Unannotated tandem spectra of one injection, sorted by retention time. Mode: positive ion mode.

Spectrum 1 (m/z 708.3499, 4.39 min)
pk 110.075 16
pk 156.079 32
pk 248.136 6
pk 257.155 7
pk 258.156 3
pk 266.148 28
pk 267.152 4
pk 294.146 8
pk 308.159 6
pk 312.087 7
pk 312.155 100
pk 313.157 14
pk 326.172 90
pk 327.174 20
pk 361.173 4
pk 690.374 10
pk 691.377 6
pk 692.361 4
pk 708.352 35

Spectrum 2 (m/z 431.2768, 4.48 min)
pk 105.078 5
pk 110.075 5
pk 119.085 8
pk 134.111 6
pk 145.102 15
pk 147.122 7
pk 155.089 9
pk 159.078 7
pk 161.135 5
pk 163.091 6
pk 171.083 5
pk 173.131 5
pk 174.123 6
pk 175.138 5
pk 185.131 6
pk 196.115 6
pk 197.132 9
pk 199.136 5
pk 201.146 5
pk 213.168 5
pk 231.142 7
pk 243.173 9
pk 245.156 7
pk 249.167 7
pk 253.196 13
pk 319.173 5
pk 373.241 9
pk 431.273 100

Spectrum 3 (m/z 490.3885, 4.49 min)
pk 112.117 1
pk 121.102 1
pk 147.122 1
pk 157.104 2
pk 159.089 1
pk 173.072 1
pk 173.124 2
pk 211.144 2
pk 251.189 1
pk 317.188 1
pk 339.151 1
pk 350.170 1
pk 367.293 4
pk 385.305 1
pk 386.317 1
pk 405.660 2
pk 413.261 1
pk 431.277 4
pk 453.253 2
pk 454.153 1
pk 470.368 2
pk 472.372 2
pk 473.373 1
pk 483.265 2
pk 487.259 1
pk 488.302 1
pk 488.374 2
pk 490.388 100

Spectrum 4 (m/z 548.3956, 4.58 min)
pk 119.087 5
pk 128.073 49
pk 129.080 9
pk 142.942 24
pk 143.087 6
pk 145.103 6
pk 159.121 9
pk 171.116 8
pk 185.136 5
pk 213.164 7
pk 227.187 6
pk 253.193 10
pk 254.212 5
pk 255.213 6
pk 367.296 5
pk 379.302 16
pk 397.309 41
pk 398.310 8
pk 415.207 6
pk 415.317 100
pk 416.325 34
pk 417.332 5
pk 433.329 22
pk 434.334 5
pk 513.288 5
pk 546.360 6
pk 546.408 7
pk 548.397 7

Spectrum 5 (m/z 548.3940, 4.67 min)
pk 128.072 100
pk 129.077 6
pk 135.115 6
pk 142.939 34
pk 144.101 7
pk 159.118 5
pk 187.128 6
pk 197.135 5
pk 199.145 5
pk 213.164 4
pk 239.182 4
pk 253.198 9
pk 367.323 5
pk 395.332 4
pk 397.317 6
pk 398.319 4
pk 415.321 11
pk 416.311 6
pk 488.345 4
pk 491.335 7
pk 496.356 5
pk 511.325 4
pk 514.368 12
pk 516.273 4
pk 528.398 4
pk 532.369 8
pk 546.391 4
pk 548.395 13

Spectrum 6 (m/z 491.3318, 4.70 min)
pk 107.036 5
pk 109.098 15
pk 131.095 9
pk 133.097 7
pk 147.089 8
pk 149.117 5
pk 173.097 5
pk 175.145 6
pk 185.136 7
pk 209.120 7
pk 215.144 5
pk 221.118 6
pk 227.181 6
pk 233.034 5
pk 239.189 9
pk 271.217 7
pk 279.223 6
pk 337.243 6
pk 397.299 7
pk 427.316 7
pk 429.256 7
pk 443.321 6
pk 471.232 7
pk 472.309 11
pk 473.309 9
pk 489.249 8
pk 489.327 19
pk 491.328 100

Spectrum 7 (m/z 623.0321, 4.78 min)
pk 269.937 5
pk 274.932 4
pk 289.943 7
pk 290.927 4
pk 291.939 5
pk 329.958 4
pk 331.954 12
pk 333.950 4
pk 351.960 8
pk 353.956 4
pk 373.963 4
pk 393.970 22
pk 395.968 4
pk 413.975 13
pk 415.973 13
pk 455.987 19
pk 457.983 6
pk 475.992 19
pk 477.990 37
pk 478.989 4
pk 540.005 100
pk 541.010 13
pk 558.017 33
pk 559.020 4
pk 623.031 97

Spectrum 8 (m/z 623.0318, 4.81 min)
pk 125.994 4
pk 287.948 5
pk 289.941 6
pk 290.929 4
pk 291.938 4
pk 329.957 4
pk 331.954 12
pk 333.950 4
pk 351.959 8
pk 352.947 4
pk 353.956 6
pk 373.963 4
pk 393.970 23
pk 395.963 5
pk 413.975 15
pk 415.975 14
pk 455.988 20
pk 457.982 6
pk 475.994 22
pk 477.989 40
pk 478.984 4
pk 540.006 100
pk 541.011 12
pk 558.017 33
pk 559.021 5
pk 623.031 94

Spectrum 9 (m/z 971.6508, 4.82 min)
pk 253.192 4
pk 367.300 29
pk 368.303 7
pk 381.312 10
pk 385.309 100
pk 386.313 25
pk 387.315 4
pk 399.325 40
pk 400.330 14
pk 403.231 4
pk 403.319 86
pk 404.322 24
pk 417.335 27
pk 418.336 5
pk 421.329 15
pk 422.336 5
pk 439.344 19
pk 440.345 4
pk 461.268 4
pk 479.283 48
pk 480.284 15
pk 481.276 5
pk 497.291 42
pk 498.295 12
pk 499.292 5
pk 515.299 7
pk 533.304 4
pk 891.695 4

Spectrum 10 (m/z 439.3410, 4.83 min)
pk 107.092 27
pk 121.105 23
pk 133.106 38
pk 135.117 33
pk 145.103 47
pk 147.119 31
pk 159.119 41
pk 161.134 43
pk 171.120 20
pk 173.135 27
pk 175.151 27
pk 185.134 31
pk 187.151 32
pk 199.149 22
pk 201.165 29
pk 213.166 58
pk 215.178 34
pk 227.181 42
pk 231.177 21
pk 239.180 25
pk 253.196 88
pk 271.202 30
pk 281.225 23
pk 299.233 22
pk 367.295 79
pk 368.300 24
pk 385.308 100
pk 386.311 26

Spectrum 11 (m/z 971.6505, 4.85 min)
pk 129.094 7
pk 349.291 5
pk 363.297 7
pk 367.297 18
pk 368.305 7
pk 381.314 30
pk 382.312 9
pk 385.310 82
pk 386.311 24
pk 399.324 83
pk 400.328 29
pk 401.331 5
pk 403.245 5
pk 403.319 79
pk 404.323 22
pk 417.334 66
pk 418.335 18
pk 421.329 9
pk 439.335 5
pk 461.276 9
pk 479.280 96
pk 480.285 26
pk 481.274 8
pk 497.291 100
pk 498.293 30
pk 499.296 12
pk 515.302 10
pk 533.316 5

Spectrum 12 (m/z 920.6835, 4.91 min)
pk 255.204 3
pk 271.210 4
pk 349.283 3
pk 385.311 12
pk 386.309 3
pk 393.275 4
pk 394.286 4
pk 403.318 13
pk 404.312 3
pk 411.286 73
pk 412.293 23
pk 413.288 4
pk 415.311 3
pk 429.297 50
pk 430.303 22
pk 431.311 4
pk 433.325 4
pk 447.312 8
pk 448.314 7
pk 473.330 8
pk 482.345 100
pk 483.346 32
pk 484.350 8
pk 487.290 9

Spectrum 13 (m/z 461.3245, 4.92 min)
pk 121.104 6
pk 143.088 7
pk 147.118 9
pk 149.134 7
pk 157.100 8
pk 159.115 8
pk 169.094 5
pk 173.140 7
pk 187.149 6
pk 189.163 4
pk 199.135 5
pk 199.150 5
pk 209.143 4
pk 211.078 4
pk 213.167 7
pk 227.142 4
pk 245.184 6
pk 253.187 5
pk 255.210 11
pk 271.201 5
pk 281.220 6
pk 289.140 4
pk 325.246 4
pk 386.307 4
pk 405.314 5
pk 411.286 8
pk 459.306 9
pk 461.318 100

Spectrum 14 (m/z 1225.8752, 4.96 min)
pk 355.262 8
pk 373.272 100
pk 374.275 28
pk 375.279 3
pk 391.282 8
pk 799.572 7
pk 800.576 4
pk 817.582 20
pk 818.586 11
pk 819.588 3

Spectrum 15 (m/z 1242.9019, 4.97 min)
pk 355.262 7
pk 373.272 100
pk 374.275 27
pk 375.279 4
pk 391.284 13
pk 392.287 3
pk 426.320 48
pk 427.323 13
pk 431.275 35
pk 432.279 4
pk 449.286 5
pk 799.573 9
pk 800.577 5
pk 817.583 43
pk 818.586 23
pk 819.588 7
pk 834.609 3
pk 839.565 21
pk 840.569 5

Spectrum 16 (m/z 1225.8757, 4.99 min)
pk 355.262 8
pk 373.272 100
pk 374.275 29
pk 375.280 4
pk 391.284 8
pk 799.575 5
pk 817.582 12
pk 818.588 7

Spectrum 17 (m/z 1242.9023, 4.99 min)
pk 355.261 7
pk 373.272 100
pk 374.275 25
pk 375.277 4
pk 391.284 13
pk 426.319 49
pk 427.323 15
pk 431.275 36
pk 432.280 5
pk 449.283 5
pk 799.573 7
pk 800.583 3
pk 817.584 31
pk 818.586 16
pk 819.590 4
pk 839.569 15
pk 840.556 3

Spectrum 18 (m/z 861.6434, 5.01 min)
pk 109.104 4
pk 127.115 8
pk 213.163 4
pk 253.197 6
pk 255.209 4
pk 271.205 4
pk 273.223 3
pk 355.260 11
pk 356.270 3
pk 357.280 4
pk 363.304 13
pk 364.310 4
pk 373.273 35
pk 374.275 11
pk 375.280 3
pk 379.295 8
pk 381.313 89
pk 382.317 27
pk 383.326 4
pk 395.296 3
pk 397.310 7
pk 399.324 100
pk 400.325 33
pk 401.324 4
pk 413.295 3
pk 415.317 5
pk 417.331 25
pk 418.331 8

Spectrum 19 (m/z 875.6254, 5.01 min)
pk 157.088 4
pk 159.119 3
pk 253.194 7
pk 271.204 3
pk 273.218 3
pk 355.262 21
pk 356.268 6
pk 373.272 57
pk 374.273 11
pk 381.315 7
pk 395.295 11
pk 399.322 10
pk 411.286 8
pk 413.304 83
pk 414.306 26
pk 415.308 5
pk 417.337 5
pk 429.297 9
pk 431.314 100
pk 432.319 29
pk 433.328 4
pk 471.308 5

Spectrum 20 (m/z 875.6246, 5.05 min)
pk 157.090 16
pk 213.163 6
pk 253.188 10
pk 255.212 4
pk 271.189 5
pk 355.259 17
pk 363.304 5
pk 367.300 8
pk 369.315 8
pk 373.270 34
pk 374.280 11
pk 381.312 53
pk 382.319 7
pk 395.293 9
pk 399.326 56
pk 400.318 10
pk 411.288 12
pk 413.304 82
pk 414.311 26
pk 415.315 7
pk 417.334 55
pk 418.324 9
pk 429.301 8
pk 431.313 100
pk 432.316 25
pk 433.321 8
pk 470.383 23
pk 471.388 5

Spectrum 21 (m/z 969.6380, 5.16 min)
pk 351.303 16
pk 352.308 7
pk 369.314 30
pk 370.319 9
pk 381.311 5
pk 387.326 16
pk 388.332 5
pk 407.331 6
pk 411.286 6
pk 413.303 47
pk 414.312 13
pk 429.298 6
pk 431.314 100
pk 432.319 33
pk 445.332 5
pk 449.269 17
pk 450.272 5
pk 467.280 31
pk 468.290 8
pk 469.285 5
pk 475.333 5
pk 487.301 9
pk 489.318 42
pk 490.320 16
pk 501.350 11
pk 502.359 5
pk 503.332 21
pk 504.339 6

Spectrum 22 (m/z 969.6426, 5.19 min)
pk 271.205 4
pk 327.265 7
pk 351.304 18
pk 352.313 8
pk 369.316 34
pk 370.320 8
pk 387.326 25
pk 395.331 19
pk 399.331 5
pk 411.287 5
pk 413.305 83
pk 414.304 30
pk 415.301 5
pk 427.318 6
pk 431.312 100
pk 432.320 34
pk 445.328 5
pk 449.271 13
pk 450.269 7
pk 467.283 42
pk 468.288 9
pk 489.317 72
pk 490.326 20
pk 501.354 17
pk 502.369 4
pk 503.337 16
pk 504.334 6
pk 505.291 5

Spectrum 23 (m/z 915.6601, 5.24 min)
pk 381.314 3
pk 393.281 5
pk 395.293 15
pk 396.297 5
pk 411.288 7
pk 412.295 3
pk 413.303 100
pk 414.308 29
pk 415.317 7
pk 429.297 5
pk 431.315 40
pk 432.316 12
pk 466.350 7
pk 469.288 8
pk 471.307 88
pk 472.312 12
pk 489.320 5

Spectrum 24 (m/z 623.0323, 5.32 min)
pk 269.936 5
pk 287.947 5
pk 289.942 6
pk 290.928 4
pk 329.957 4
pk 331.953 14
pk 333.951 4
pk 351.960 10
pk 353.958 5
pk 373.964 4
pk 393.970 22
pk 413.976 14
pk 415.973 15
pk 455.989 20
pk 457.984 5
pk 475.991 23
pk 477.990 39
pk 478.987 5
pk 540.006 100
pk 541.008 14
pk 558.016 34
pk 559.017 5
pk 623.031 96

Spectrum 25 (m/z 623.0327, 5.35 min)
pk 248.980 4
pk 269.934 4
pk 287.944 4
pk 289.944 7
pk 290.927 5
pk 291.940 4
pk 329.959 4
pk 331.953 10
pk 333.951 4
pk 349.964 4
pk 351.960 9
pk 353.958 5
pk 393.970 21
pk 395.966 5
pk 413.976 15
pk 415.972 15
pk 455.985 20
pk 457.985 6
pk 475.992 24
pk 477.987 39
pk 478.988 5
pk 540.006 100
pk 541.008 14
pk 558.015 31
pk 559.020 4
pk 623.031 95

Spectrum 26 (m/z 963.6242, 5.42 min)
pk 365.288 4
pk 383.300 4
pk 383.331 9
pk 393.273 13
pk 394.283 5
pk 395.294 7
pk 397.302 4
pk 401.267 3
pk 401.339 21
pk 402.338 5
pk 411.287 11
pk 412.291 6
pk 413.301 13
pk 415.324 4
pk 429.298 9
pk 431.317 5
pk 447.309 5
pk 459.336 5
pk 463.172 4
pk 463.286 94
pk 464.290 25
pk 465.290 4
pk 481.296 100
pk 482.297 24
pk 483.300 7

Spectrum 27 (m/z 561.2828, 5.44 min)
pk 142.940 61
pk 144.939 3
pk 147.999 2
pk 203.184 2
pk 253.199 2
pk 255.208 2
pk 425.340 2
pk 441.333 3
pk 559.275 2
pk 561.282 100

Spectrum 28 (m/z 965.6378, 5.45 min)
pk 231.178 4
pk 383.319 8
pk 393.277 6
pk 395.290 13
pk 396.295 5
pk 397.304 5
pk 399.291 4
pk 401.335 22
pk 402.339 9
pk 411.290 8
pk 413.306 21
pk 414.312 6
pk 415.320 4
pk 429.300 5
pk 431.309 10
pk 432.326 6
pk 449.324 4
pk 454.391 5
pk 459.344 4
pk 463.170 5
pk 463.286 94
pk 464.293 31
pk 465.287 11
pk 481.296 100
pk 482.303 31
pk 483.289 5
pk 517.317 4
pk 561.278 5

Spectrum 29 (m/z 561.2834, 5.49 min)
pk 118.087 2
pk 137.140 2
pk 142.939 52
pk 144.935 3
pk 159.114 2
pk 199.148 2
pk 253.194 5
pk 256.213 2
pk 257.165 2
pk 268.103 2
pk 271.243 2
pk 288.908 2
pk 392.334 2
pk 395.326 2
pk 409.341 3
pk 425.340 4
pk 428.363 2
pk 441.326 3
pk 444.303 2
pk 459.313 2
pk 469.297 4
pk 470.294 5
pk 473.272 2
pk 491.259 2
pk 501.371 4
pk 502.365 2
pk 559.247 2
pk 561.283 100

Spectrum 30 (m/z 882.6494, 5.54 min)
pk 251.176 13
pk 253.194 17
pk 365.286 37
pk 366.289 14
pk 369.313 8
pk 383.293 50
pk 384.299 15
pk 393.196 8
pk 393.276 96
pk 394.282 24
pk 395.291 84
pk 396.299 21
pk 401.300 10
pk 411.284 95
pk 412.291 27
pk 413.307 47
pk 414.304 14
pk 429.299 28
pk 431.316 11
pk 437.198 15
pk 441.305 13
pk 459.292 8
pk 464.340 9
pk 466.353 100
pk 467.351 32
pk 469.291 32
pk 471.306 13
pk 489.354 8

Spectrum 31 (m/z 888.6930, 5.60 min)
pk 141.093 12
pk 253.193 13
pk 255.209 27
pk 271.205 19
pk 273.220 16
pk 351.299 12
pk 364.308 9
pk 365.288 8
pk 369.311 29
pk 370.318 9
pk 381.310 10
pk 383.286 9
pk 387.323 27
pk 388.330 10
pk 393.278 23
pk 395.293 100
pk 396.293 35
pk 411.285 14
pk 413.303 86
pk 414.306 24
pk 441.296 29
pk 442.297 10
pk 443.301 8
pk 466.349 30
pk 469.291 41
pk 470.293 10
pk 471.305 80
pk 472.306 15

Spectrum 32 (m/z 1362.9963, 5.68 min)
pk 395.293 11
pk 396.296 5
pk 413.304 33
pk 414.307 12
pk 431.313 7
pk 466.350 100
pk 467.354 32
pk 468.357 6
pk 469.292 4
pk 471.308 37
pk 472.312 6
pk 879.636 5
pk 897.648 6
pk 898.648 4
pk 914.678 7
pk 915.676 5
pk 919.629 8

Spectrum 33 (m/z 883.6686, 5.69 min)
pk 109.104 4
pk 253.196 5
pk 255.210 6
pk 281.227 4
pk 287.199 3
pk 321.256 4
pk 363.302 16
pk 364.309 4
pk 367.300 7
pk 381.314 25
pk 382.312 4
pk 385.307 10
pk 395.292 100
pk 396.297 31
pk 397.305 12
pk 399.324 12
pk 400.328 4
pk 413.303 83
pk 414.306 24
pk 415.313 7
pk 417.334 7
pk 431.318 3
pk 466.351 33
pk 467.356 5

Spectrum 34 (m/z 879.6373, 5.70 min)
pk 213.165 3
pk 253.193 4
pk 255.207 5
pk 281.227 7
pk 363.302 5
pk 370.320 4
pk 381.315 9
pk 393.281 7
pk 395.294 100
pk 396.296 33
pk 397.304 10
pk 398.314 5
pk 399.318 4
pk 411.289 4
pk 413.303 66
pk 414.309 17
pk 415.314 7
pk 416.316 3

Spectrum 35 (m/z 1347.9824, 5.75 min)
pk 395.292 18
pk 396.296 5
pk 397.308 25
pk 398.312 6
pk 413.303 100
pk 414.306 27
pk 415.318 100
pk 416.322 23
pk 431.314 6
pk 433.329 3
pk 879.636 3
pk 881.651 8
pk 882.655 4
pk 883.666 6
pk 897.645 8
pk 898.650 5
pk 899.661 23
pk 900.665 12
pk 901.675 19
pk 902.679 7

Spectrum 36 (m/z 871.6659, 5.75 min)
pk 113.099 5
pk 187.149 3
pk 241.197 3
pk 253.195 3
pk 349.288 15
pk 350.290 5
pk 351.303 12
pk 365.319 9
pk 367.298 72
pk 368.301 21
pk 369.312 34
pk 370.317 7
pk 383.327 8
pk 385.308 100
pk 386.311 28
pk 387.322 19
pk 388.326 4
pk 395.292 19
pk 396.297 6
pk 397.308 33
pk 398.312 8
pk 403.319 7
pk 413.303 17
pk 414.307 5
pk 415.318 20
pk 416.320 5

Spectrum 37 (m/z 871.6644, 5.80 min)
pk 113.098 9
pk 187.148 5
pk 241.195 5
pk 253.196 7
pk 255.210 6
pk 349.287 17
pk 351.303 25
pk 352.304 7
pk 365.317 10
pk 367.298 78
pk 368.301 19
pk 369.312 65
pk 370.317 16
pk 381.314 8
pk 383.326 9
pk 385.307 100
pk 386.311 28
pk 387.324 39
pk 388.326 8
pk 395.293 46
pk 396.296 15
pk 397.308 39
pk 398.311 11
pk 403.319 7
pk 413.303 41
pk 414.303 15
pk 415.318 24
pk 416.321 5

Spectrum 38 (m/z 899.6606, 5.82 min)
pk 253.196 4
pk 255.210 5
pk 281.227 4
pk 395.292 88
pk 396.296 26
pk 397.307 70
pk 398.312 17
pk 409.309 3
pk 413.303 100
pk 414.306 30
pk 415.317 58
pk 416.322 14
pk 427.319 5
pk 466.350 6

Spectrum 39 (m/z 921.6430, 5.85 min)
pk 397.307 6
pk 398.309 4
pk 413.305 3
pk 415.317 6
pk 416.323 3
pk 429.334 4
pk 471.306 100
pk 472.310 30
pk 473.321 23
pk 474.324 5
pk 487.336 9

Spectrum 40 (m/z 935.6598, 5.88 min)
pk 397.307 6
pk 411.324 12
pk 412.327 10
pk 413.322 6
pk 414.308 4
pk 415.317 7
pk 429.333 11
pk 430.337 10
pk 431.339 4
pk 468.366 4
pk 471.305 100
pk 472.310 30
pk 473.320 23
pk 474.322 5
pk 482.381 3
pk 487.337 36
pk 488.341 9

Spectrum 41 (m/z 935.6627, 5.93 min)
pk 397.308 8
pk 411.325 7
pk 412.327 6
pk 413.308 5
pk 414.306 4
pk 415.321 8
pk 429.334 10
pk 430.338 6
pk 468.364 4
pk 471.307 100
pk 472.310 33
pk 473.321 27
pk 474.326 7
pk 482.382 3
pk 485.322 7
pk 487.337 35
pk 488.342 11
pk 499.337 3

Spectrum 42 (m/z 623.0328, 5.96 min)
pk 125.997 4
pk 204.973 5
pk 245.939 4
pk 267.944 4
pk 274.928 4
pk 289.945 5
pk 290.930 6
pk 291.941 7
pk 331.953 12
pk 333.947 5
pk 351.962 12
pk 353.958 6
pk 393.924 4
pk 393.972 23
pk 411.981 4
pk 413.976 19
pk 415.974 15
pk 416.952 5
pk 455.989 15
pk 457.983 8
pk 475.995 24
pk 477.990 35
pk 478.979 7
pk 540.006 98
pk 541.008 12
pk 558.019 32
pk 559.015 4
pk 623.033 100

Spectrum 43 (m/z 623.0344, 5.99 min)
pk 204.977 5
pk 287.946 6
pk 289.945 6
pk 290.927 7
pk 311.948 8
pk 329.957 6
pk 331.955 13
pk 333.956 4
pk 351.961 12
pk 353.949 6
pk 371.967 4
pk 373.966 6
pk 393.971 30
pk 395.965 6
pk 413.974 16
pk 415.969 11
pk 455.989 25
pk 457.994 7
pk 475.995 29
pk 477.991 37
pk 478.993 7
pk 487.340 4
pk 539.905 4
pk 540.006 100
pk 540.994 11
pk 558.018 33
pk 559.008 4
pk 623.032 97

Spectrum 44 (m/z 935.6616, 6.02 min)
pk 395.296 5
pk 396.294 4
pk 397.307 7
pk 411.326 14
pk 412.330 10
pk 413.308 8
pk 414.305 6
pk 415.319 9
pk 429.336 20
pk 430.340 13
pk 431.344 6
pk 466.353 4
pk 467.356 4
pk 468.365 5
pk 471.308 100
pk 472.312 29
pk 473.321 21
pk 474.324 4
pk 482.387 6
pk 483.391 3
pk 487.339 38
pk 488.340 10
pk 499.335 4

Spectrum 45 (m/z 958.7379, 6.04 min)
pk 169.124 23
pk 253.195 14
pk 255.210 41
pk 256.216 14
pk 271.203 8
pk 273.220 29
pk 274.225 14
pk 411.323 46
pk 412.326 11
pk 423.324 90
pk 424.328 47
pk 425.338 70
pk 426.341 24
pk 427.323 10
pk 429.334 68
pk 430.338 20
pk 441.335 100
pk 442.339 49
pk 443.348 82
pk 444.354 28
pk 482.381 40
pk 483.382 10
pk 485.321 7
pk 487.337 22
pk 494.379 19
pk 495.385 6
pk 496.396 6
pk 499.337 30

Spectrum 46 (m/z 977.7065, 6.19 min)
pk 425.340 24
pk 426.343 9
pk 443.350 32
pk 444.353 12
pk 496.398 12
pk 497.403 5
pk 499.338 22
pk 500.343 7
pk 501.354 100
pk 502.358 27
pk 503.360 4

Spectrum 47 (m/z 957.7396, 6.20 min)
pk 169.124 4
pk 253.196 4
pk 255.212 6
pk 271.206 4
pk 273.221 11
pk 407.330 4
pk 423.325 13
pk 424.326 5
pk 425.340 79
pk 426.342 23
pk 427.345 4
pk 441.333 18
pk 442.337 8
pk 443.350 100
pk 444.352 32
pk 445.357 6

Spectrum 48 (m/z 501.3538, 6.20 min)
pk 425.347 1
pk 426.346 1
pk 427.333 1
pk 499.336 14
pk 501.353 100

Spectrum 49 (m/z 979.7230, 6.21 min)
pk 425.341 4
pk 426.344 4
pk 443.349 7
pk 444.353 7
pk 499.338 17
pk 500.344 5
pk 501.353 100
pk 502.358 31
pk 503.362 5

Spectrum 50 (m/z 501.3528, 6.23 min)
pk 160.126 1
pk 499.227 1
pk 499.337 22
pk 501.353 100

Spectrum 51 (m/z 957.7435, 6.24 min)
pk 169.122 4
pk 253.197 3
pk 255.212 6
pk 273.218 8
pk 407.326 4
pk 423.327 14
pk 424.328 4
pk 425.339 100
pk 426.283 3
pk 426.343 26
pk 427.344 7
pk 441.335 17
pk 442.336 5
pk 443.351 98
pk 444.352 28
pk 445.357 5

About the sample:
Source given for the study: animalia
Mass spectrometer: maXis
Preparation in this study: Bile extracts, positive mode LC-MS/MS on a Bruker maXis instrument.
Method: positive mode LC-MS/MS, maXis
Material: bile
Project: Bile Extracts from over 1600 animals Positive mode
